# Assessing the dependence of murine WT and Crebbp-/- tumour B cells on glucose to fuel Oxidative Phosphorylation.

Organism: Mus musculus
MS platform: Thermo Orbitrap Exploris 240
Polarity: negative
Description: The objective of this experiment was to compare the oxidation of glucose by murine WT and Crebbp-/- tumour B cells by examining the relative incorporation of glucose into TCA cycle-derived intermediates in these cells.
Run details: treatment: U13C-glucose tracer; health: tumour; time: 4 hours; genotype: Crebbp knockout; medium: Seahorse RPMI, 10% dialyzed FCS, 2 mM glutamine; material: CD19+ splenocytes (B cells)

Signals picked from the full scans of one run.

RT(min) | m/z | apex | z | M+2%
0.22 | 166.054 | 6.1e6 | - | -
0.22 | 135.093 | 1.7e6 | - | -
0.24 | 81.046 | 2.0e6 | - | -
0.30 | 166.054 | 6.2e6 | - | -
0.30 | 94.981 | 9.9e5 | - | -
0.30 | 186.104 | 8.6e5 | - | -
0.35 | 169.098 | 8.7e5 | - | -
0.48 | 169.098 | 8.4e5 | - | -
0.49 | 166.054 | 6.5e6 | - | -
0.49 | 186.104 | 8.3e5 | - | -
0.53 | 81.046 | 2.0e6 | - | -
0.54 | 80.965 | 8.6e5 | - | -
0.56 | 163.062 | 1.4e6 | - | -
0.57 | 81.046 | 2.0e6 | - | -
0.57 | 169.098 | 8.8e5 | - | -
0.67 | 80.965 | 8.6e5 | - | -
0.69 | 135.093 | 1.7e6 | - | -
0.70 | 81.046 | 1.9e6 | - | -
0.72 | 166.054 | 6.5e6 | - | -
0.78 | 186.104 | 8.5e5 | - | -
0.90 | 166.054 | 6.7e6 | - | -
0.91 | 169.098 | 8.6e5 | - | -
0.93 | 80.965 | 8.4e5 | - | -
0.98 | 166.054 | 6.6e6 | - | -
0.99 | 81.046 | 2.0e6 | - | -
0.99 | 135.093 | 1.6e6 | - | -
1.01 | 94.981 | 1.0e6 | - | -
1.04 | 80.965 | 8.4e5 | - | -
1.07 | 94.981 | 1.0e6 | - | -
1.09 | 166.054 | 6.7e6 | - | -
1.09 | 186.104 | 8.5e5 | - | -
1.15 | 80.965 | 8.8e5 | - | -
1.20 | 885.550 | 1.1e7 | 1 | 16
1.20 | 834.529 | 6.7e6 | 1 | 22
1.20 | 747.518 | 3.1e6 | - | -
1.20 | 883.534 | 2.7e6 | 1 | -
1.20 | 786.529 | 2.5e6 | 1 | 14
1.20 | 857.519 | 2.2e6 | 1 | -
1.20 | 810.530 | 1.8e6 | 1 | 22
1.20 | 806.498 | 1.2e6 | 1 | -
1.20 | 838.562 | 1.2e6 | 1 | 16
1.20 | 773.534 | 1.0e6 | - | -
1.20 | 80.965 | 9.2e5 | - | -
1.20 | 760.514 | 9.0e5 | 1 | -
1.20 | 465.304 | 8.6e5 | 1 | -
1.21 | 135.093 | 1.8e6 | - | -
1.21 | 163.062 | 1.6e6 | - | -
1.23 | 790.541 | 1.3e6 | 1 | -
1.23 | 339.200 | 1.2e6 | 1 | -
1.24 | 746.513 | 2.8e6 | - | -
1.24 | 325.184 | 2.1e6 | 1 | 6
1.24 | 762.508 | 2.0e6 | 1 | -
1.24 | 764.525 | 1.2e6 | 1 | -
1.24 | 788.524 | 1.1e6 | 1 | -
1.24 | 774.544 | 9.3e5 | 1 | -
1.26 | 265.148 | 9.4e6 | 1 | 5
1.26 | 311.169 | 2.6e6 | - | -
1.26 | 298.943 | 1.9e6 | 1 | 7
1.26 | 748.528 | 1.5e6 | 1 | -
1.26 | 655.422 | 1.5e6 | 1 | 13
1.27 | 697.291 | 5.0e6 | 1 | 8
1.27 | 766.541 | 1.9e6 | 1 | -
1.27 | 281.249 | 1.6e6 | 1 | -
1.27 | 738.508 | 1.4e6 | 1 | -
1.29 | 297.153 | 1.1e6 | 1 | -
1.30 | 844.571 | 1.8e6 | 1 | -
1.30 | 251.096 | 1.8e6 | 1 | -
1.30 | 209.085 | 1.7e6 | 1 | -
1.32 | 818.556 | 3.9e6 | 1 | -
1.32 | 792.539 | 1.9e6 | - | -
1.32 | 868.571 | 1.3e6 | 1 | -
1.32 | 870.587 | 1.1e6 | - | -
1.33 | 842.555 | 2.5e6 | 1 | -
1.33 | 81.046 | 2.3e6 | - | -
1.33 | 311.296 | 1.6e6 | 1 | -
1.33 | 866.556 | 9.1e5 | 1 | -
1.33 | 241.217 | 8.3e5 | - | -
1.35 | 846.588 | 1.6e6 | 1 | -
1.35 | 269.249 | 1.5e6 | - | -
1.35 | 794.555 | 9.0e5 | - | -
1.35 | 687.578 | 8.5e5 | 1 | 13
1.37 | 202.079 | 4.2e6 | 1 | -
1.37 | 166.054 | 3.4e6 | - | -
1.37 | 186.104 | 9.2e5 | - | -
1.37 | 375.311 | 8.5e5 | - | -
1.38 | 255.233 | 2.8e8 | 1 | 1
1.38 | 283.264 | 1.8e8 | 1 | 2
1.38 | 820.571 | 4.0e6 | 1 | 17
1.38 | 227.202 | 3.4e6 | 1 | -
1.38 | 357.301 | 1.7e6 | 1 | -
1.38 | 347.280 | 1.5e6 | 1 | 9
1.38 | 329.270 | 1.4e6 | - | -
1.38 | 750.546 | 1.2e6 | - | -
1.38 | 713.574 | 1.1e6 | - | -
1.38 | 763.561 | 8.4e5 | 1 | -
1.40 | 806.592 | 8.8e5 | 1 | 19
1.40 | 793.542 | 8.4e5 | - | -
1.41 | 255.224 | 2.0e6 | 1 | -
1.41 | 413.197 | 1.3e6 | 1 | -
1.41 | 255.240 | 1.2e6 | 1 | -
1.41 | 205.160 | 8.6e5 | 1 | -
1.43 | 393.278 | 1.5e6 | 1 | 28
1.43 | 283.254 | 1.4e6 | 1 | -
1.44 | 166.054 | 3.9e6 | - | -
1.44 | 695.564 | 2.3e6 | 1 | 14
1.44 | 135.093 | 1.7e6 | - | -
1.44 | 723.595 | 1.5e6 | 1 | 14
1.44 | 667.532 | 1.3e6 | 1 | 12
1.46 | 163.062 | 1.7e6 | - | -
1.46 | 80.965 | 9.5e5 | - | -
1.46 | 256.233 | 8.7e5 | - | -
1.47 | 165.041 | 1.4e6 | - | -
1.49 | 584.357 | 6.2e6 | 1 | 7
1.52 | 556.326 | 9.5e6 | 1 | 6
1.55 | 171.103 | 1.1e6 | - | -
1.56 | 166.054 | 5.5e6 | - | -
1.56 | 237.124 | 2.6e6 | 1 | -
1.56 | 163.062 | 1.5e6 | - | -
1.59 | 183.082 | 9.5e7 | 1 | 1
1.59 | 182.076 | 3.8e6 | 1 | 7
1.59 | 169.098 | 2.0e6 | - | -
1.59 | 139.093 | 1.5e6 | 1 | -
1.59 | 80.965 | 1.2e6 | - | -
1.59 | 310.130 | 1.1e6 | 1 | -
1.59 | 94.981 | 9.9e5 | - | -
1.64 | 169.098 | 2.7e6 | 1 | -
1.64 | 80.965 | 1.3e6 | - | -
1.67 | 166.054 | 8.2e6 | - | -
1.80 | 75.009 | 2.9e6 | - | -
1.81 | 94.981 | 1.3e6 | - | -
1.86 | 75.009 | 2.5e7 | - | -
1.89 | 75.009 | 3.5e7 | - | -
1.90 | 183.082 | 1.5e7 | - | -
1.92 | 75.009 | 3.9e7 | - | -
1.92 | 91.022 | 8.2e5 | - | -
1.98 | 75.009 | 5.0e7 | - | -
2.01 | 75.009 | 5.4e7 | 1 | 1
2.03 | 163.062 | 1.6e6 | - | -
2.06 | 75.009 | 5.5e7 | 1 | 1
2.06 | 135.093 | 1.7e6 | - | -
2.06 | 76.012 | 1.5e6 | - | -
2.10 | 166.054 | 5.6e6 | - | -
2.13 | 75.009 | 5.3e7 | - | -
2.16 | 75.009 | 5.4e7 | - | -
2.18 | 81.046 | 2.6e6 | - | -
2.18 | 186.104 | 1.0e6 | - | -
2.20 | 157.123 | 9.9e5 | - | -
2.21 | 75.009 | 4.9e7 | - | -
2.21 | 166.054 | 5.6e6 | - | -
2.26 | 75.009 | 4.7e7 | - | -
2.26 | 81.046 | 3.6e6 | - | -
2.26 | 98.949 | 2.0e6 | - | -
2.29 | 135.093 | 3.4e6 | - | -
2.29 | 157.123 | 1.5e6 | - | -
2.29 | 200.119 | 8.8e5 | - | -
2.32 | 75.009 | 3.9e7 | - | -
2.32 | 81.046 | 4.6e6 | - | -
2.35 | 163.062 | 1.7e6 | - | -
2.37 | 200.119 | 1.0e6 | - | -
2.40 | 183.082 | 1.1e6 | - | -
2.41 | 81.046 | 6.3e6 | 1 | -
2.41 | 176.010 | 1.3e6 | 1 | -
2.44 | 81.046 | 6.5e6 | 1 | -
2.44 | 135.093 | 4.9e6 | 1 | -
2.44 | 157.123 | 2.4e6 | 1 | -
2.44 | 149.108 | 1.7e6 | 1 | -
2.46 | 200.119 | 1.4e6 | - | -
2.47 | 166.054 | 7.1e6 | - | -
2.47 | 237.124 | 1.1e6 | - | -
2.49 | 163.062 | 1.7e6 | - | -
2.54 | 166.054 | 8.7e6 | - | -
2.58 | 186.104 | 2.6e6 | 1 | -
2.58 | 200.119 | 1.6e6 | 1 | -
2.58 | 238.108 | 9.1e5 | - | -
2.60 | 556.326 | 1.3e7 | 1 | 6
2.60 | 584.357 | 1.0e7 | 1 | 5
2.60 | 237.124 | 5.6e6 | 1 | -
2.60 | 115.076 | 1.7e6 | - | -
2.60 | 171.066 | 1.6e6 | - | -
2.60 | 480.310 | 1.3e6 | 1 | -
2.60 | 110.025 | 1.0e6 | - | -
2.60 | 582.341 | 8.7e5 | - | -
2.60 | 409.236 | 8.3e5 | 1 | -
2.61 | 183.082 | 4.7e8 | 1 | 1
2.61 | 182.076 | 1.8e7 | 1 | 5
2.61 | 367.172 | 1.0e7 | - | -
2.61 | 202.079 | 5.4e6 | 1 | -
2.61 | 135.093 | 3.9e6 | - | -
2.61 | 85.029 | 1.3e6 | - | -
2.61 | 209.046 | 1.2e6 | - | -
2.61 | 157.087 | 1.1e6 | - | -
2.61 | 226.109 | 1.0e6 | - | -
2.61 | 421.214 | 9.5e5 | - | -
2.61 | 452.278 | 8.6e5 | - | -
2.61 | 157.051 | 8.2e5 | - | -
2.63 | 394.170 | 1.7e6 | - | -
2.63 | 133.992 | 1.4e6 | - | -
2.63 | 448.364 | 1.3e6 | - | -
2.63 | 80.965 | 9.5e5 | - | -
2.64 | 75.009 | 6.6e6 | 1 | -
2.66 | 135.093 | 2.1e6 | - | -
2.74 | 166.054 | 6.6e6 | - | -
2.75 | 81.046 | 2.1e6 | - | -
2.80 | 80.965 | 8.3e5 | - | -
2.83 | 166.054 | 7.0e6 | - | -
2.84 | 81.046 | 2.1e6 | - | -
2.88 | 81.046 | 2.0e6 | - | -
2.89 | 166.054 | 6.8e6 | - | -
2.94 | 94.981 | 1.6e6 | - | -
2.95 | 166.054 | 6.9e6 | - | -
2.97 | 178.051 | 2.3e6 | 1 | -
3.02 | 81.046 | 2.0e6 | - | -
3.02 | 157.123 | 8.8e5 | - | -
3.03 | 135.093 | 1.7e6 | - | -
3.05 | 94.981 | 1.6e6 | - | -
3.05 | 80.965 | 8.2e5 | - | -
3.09 | 135.093 | 1.7e6 | - | -
3.19 | 166.018 | 2.7e6 | 1 | 5
3.24 | 166.054 | 6.7e6 | - | -
3.25 | 94.981 | 1.9e6 | - | -
3.30 | 81.046 | 2.0e6 | - | -
3.33 | 135.093 | 1.7e6 | - | -
3.36 | 166.054 | 6.8e6 | - | -
3.36 | 92.035 | 9.8e5 | - | -
3.36 | 186.104 | 8.5e5 | - | -
3.41 | 81.046 | 2.0e6 | - | -
3.42 | 94.981 | 2.1e6 | - | -
3.46 | 163.062 | 1.4e6 | - | -
3.49 | 166.054 | 6.7e6 | - | -
3.49 | 81.046 | 2.0e6 | - | -
3.49 | 89.024 | 1.3e6 | - | -
3.52 | 92.035 | 2.2e6 | - | -
3.55 | 135.093 | 1.7e6 | - | -
3.56 | 94.981 | 2.2e6 | - | -
3.56 | 81.046 | 2.0e6 | - | -
3.59 | 166.054 | 6.8e6 | - | -
3.61 | 81.046 | 2.1e6 | - | -
3.64 | 94.981 | 2.2e6 | - | -
3.64 | 92.035 | 1.5e6 | - | -
3.74 | 81.046 | 2.0e6 | - | -
3.77 | 186.104 | 8.5e5 | - | -
3.88 | 94.981 | 2.3e6 | - | -
3.97 | 166.054 | 6.4e6 | - | -
3.97 | 128.035 | 8.7e5 | - | -
3.99 | 81.046 | 2.2e6 | - | -
3.99 | 186.104 | 8.4e5 | - | -
4.00 | 157.123 | 8.3e5 | - | -
4.02 | 166.054 | 6.5e6 | - | -
4.05 | 186.104 | 8.4e5 | - | -
4.06 | 81.046 | 2.0e6 | - | -
4.06 | 411.057 | 8.5e5 | - | -
4.08 | 237.091 | 5.3e6 | 1 | 4
4.11 | 128.035 | 2.1e6 | - | -
4.13 | 94.981 | 2.6e6 | - | -
4.13 | 163.062 | 1.5e6 | - | -
4.16 | 81.046 | 2.1e6 | - | -
4.16 | 135.093 | 1.8e6 | - | -
4.20 | 128.035 | 3.5e6 | - | -
4.22 | 157.123 | 8.6e5 | - | -
4.25 | 128.035 | 3.6e6 | 1 | 3
4.27 | 135.093 | 1.7e6 | - | -
4.28 | 81.046 | 2.1e6 | - | -
4.33 | 94.981 | 2.6e6 | - | -
4.34 | 81.046 | 2.0e6 | - | -
4.39 | 166.054 | 6.5e6 | - | -
4.39 | 81.046 | 2.0e6 | - | -
4.41 | 135.093 | 1.7e6 | - | -
4.44 | 94.981 | 2.8e6 | - | -
4.44 | 157.123 | 8.6e5 | - | -
4.48 | 186.104 | 8.5e5 | - | -
4.48 | 169.098 | 8.4e5 | - | -
4.58 | 94.981 | 2.9e6 | - | -
4.58 | 81.046 | 2.0e6 | - | -
4.62 | 169.098 | 9.6e5 | - | -
4.64 | 81.046 | 2.1e6 | - | -
4.64 | 157.123 | 8.4e5 | - | -
4.69 | 135.093 | 1.7e6 | - | -
4.72 | 157.123 | 8.4e5 | - | -
4.76 | 170.997 | 8.4e5 | - | -
4.81 | 135.093 | 1.6e6 | - | -
4.84 | 166.054 | 6.8e6 | - | -
4.84 | 94.981 | 2.9e6 | - | -
4.84 | 170.997 | 1.0e6 | - | -
4.89 | 81.046 | 2.0e6 | - | -
4.90 | 170.997 | 1.2e6 | - | -
4.95 | 94.981 | 2.9e6 | - | -
5.01 | 81.046 | 1.9e6 | - | -
5.03 | 166.054 | 7.0e6 | - | -
5.16 | 135.093 | 1.4e6 | - | -
5.22 | 166.054 | 6.9e6 | - | -
5.22 | 81.046 | 1.8e6 | - | -
5.23 | 80.965 | 8.6e5 | - | -
5.23 | 170.997 | 8.6e5 | - | -
5.26 | 94.981 | 2.9e6 | - | -
5.28 | 172.958 | 8.8e5 | - | -
5.30 | 166.054 | 7.0e6 | - | -
5.36 | 94.981 | 2.9e6 | - | -
5.39 | 166.054 | 7.0e6 | - | -
5.50 | 166.054 | 7.0e6 | - | -
5.51 | 169.098 | 8.7e5 | - | -
5.53 | 81.046 | 1.7e6 | - | -
5.53 | 135.093 | 1.2e6 | - | -
5.59 | 135.093 | 1.1e6 | - | -
5.59 | 172.958 | 1.1e6 | - | -
5.67 | 124.122 | 8.8e5 | - | -
5.70 | 81.046 | 1.6e6 | - | -
5.72 | 80.965 | 9.1e5 | - | -
5.73 | 135.093 | 1.1e6 | - | -
5.75 | 94.981 | 3.0e6 | - | -
5.75 | 124.122 | 2.8e6 | - | -
5.78 | 170.997 | 1.8e6 | - | -
5.78 | 135.093 | 1.1e6 | - | -
5.78 | 172.958 | 1.1e6 | - | -
5.78 | 169.098 | 8.7e5 | - | -
5.82 | 94.981 | 3.1e6 | - | -
5.82 | 172.958 | 1.0e6 | - | -
5.84 | 80.965 | 9.1e5 | - | -
5.90 | 166.054 | 7.5e6 | - | -
5.93 | 94.981 | 3.0e6 | - | -
5.93 | 80.917 | 1.3e6 | - | -
5.93 | 78.919 | 1.2e6 | - | -
5.98 | 80.965 | 8.9e5 | - | -
6.01 | 114.056 | 1.7e6 | - | -
6.04 | 94.981 | 2.9e6 | - | -
6.04 | 78.919 | 8.5e5 | - | -
6.07 | 94.981 | 3.0e6 | - | -
6.07 | 114.056 | 2.5e6 | 1 | 1
6.07 | 80.965 | 9.0e5 | - | -
6.14 | 81.046 | 1.4e6 | - | -
6.23 | 80.965 | 9.2e5 | - | -
6.24 | 96.970 | 3.7e6 | - | -
6.24 | 226.996 | 2.3e6 | 1 | 36
6.26 | 170.997 | 8.9e5 | - | -
6.28 | 210.932 | 2.6e6 | - | -
6.28 | 98.967 | 1.9e6 | - | -
6.32 | 208.935 | 7.0e6 | - | -
6.32 | 96.970 | 6.4e6 | - | -
6.32 | 210.932 | 2.9e6 | - | -
6.32 | 286.912 | 2.0e6 | - | -
6.32 | 288.909 | 9.1e5 | - | -
6.37 | 98.967 | 3.4e6 | - | -
6.37 | 330.919 | 2.5e6 | 1 | 44
6.37 | 312.908 | 2.0e6 | 1 | 45
6.37 | 169.098 | 1.3e6 | 1 | -
6.40 | 96.970 | 9.2e6 | - | -
6.40 | 248.054 | 2.6e6 | - | -
6.40 | 196.065 | 1.1e6 | 1 | -
6.40 | 94.925 | 8.8e5 | - | -
6.43 | 246.057 | 6.7e6 | - | -
6.43 | 92.928 | 1.3e6 | - | -
6.48 | 196.065 | 1.2e6 | - | -
6.49 | 98.967 | 4.3e6 | - | -
6.54 | 96.970 | 1.2e7 | - | -
6.54 | 98.967 | 4.7e6 | - | -
6.55 | 287.052 | 1.9e6 | 1 | 4
6.55 | 94.981 | 1.6e6 | - | -
6.62 | 96.970 | 1.4e7 | - | -
6.63 | 98.967 | 5.9e6 | - | -
6.72 | 96.970 | 1.5e7 | 1 | 39
6.75 | 312.908 | 1.6e6 | 1 | 46
6.75 | 332.916 | 1.0e6 | - | -
6.75 | 196.065 | 9.7e5 | - | -
6.77 | 208.935 | 6.0e6 | - | -
6.77 | 210.932 | 2.5e6 | - | -
6.77 | 286.912 | 1.7e6 | - | -
6.77 | 291.066 | 1.4e6 | - | -
6.78 | 80.965 | 1.1e6 | - | -
6.80 | 223.068 | 1.1e7 | - | -
6.80 | 225.066 | 3.9e6 | - | -
6.80 | 217.048 | 8.9e5 | 1 | 35
6.83 | 166.054 | 4.3e6 | - | -
6.83 | 94.981 | 2.5e6 | - | -
6.83 | 187.092 | 2.0e6 | - | -
6.83 | 81.046 | 1.2e6 | - | -
6.85 | 226.996 | 3.1e6 | 1 | 36
6.88 | 80.965 | 1.1e6 | - | -
6.89 | 166.054 | 5.9e6 | - | -
6.98 | 166.054 | 6.7e6 | 1 | 5
6.98 | 81.046 | 1.2e6 | - | -
7.03 | 96.970 | 1.8e6 | - | -
7.03 | 81.046 | 1.2e6 | - | -
7.03 | 80.965 | 1.0e6 | - | -
7.06 | 166.054 | 6.7e6 | - | -
7.06 | 172.958 | 1.5e6 | - | -
7.14 | 166.054 | 6.6e6 | - | -
7.20 | 292.016 | 1.1e6 | 1 | 7
7.22 | 304.135 | 1.3e6 | 1 | -
7.22 | 170.997 | 8.2e5 | - | -
7.23 | 94.981 | 3.3e6 | - | -
7.23 | 118.051 | 3.1e6 | 1 | -
7.28 | 170.997 | 8.8e5 | 1 | 5
7.30 | 94.981 | 3.4e6 | - | -
7.31 | 124.007 | 2.7e6 | - | -
7.34 | 194.906 | 9.9e5 | - | -
7.36 | 297.973 | 1.1e6 | - | -
7.36 | 80.965 | 1.1e6 | - | -
7.37 | 335.095 | 1.7e6 | 1 | -
7.39 | 124.007 | 1.6e7 | - | -
7.40 | 130.051 | 1.3e6 | - | -
7.40 | 81.046 | 1.1e6 | - | -
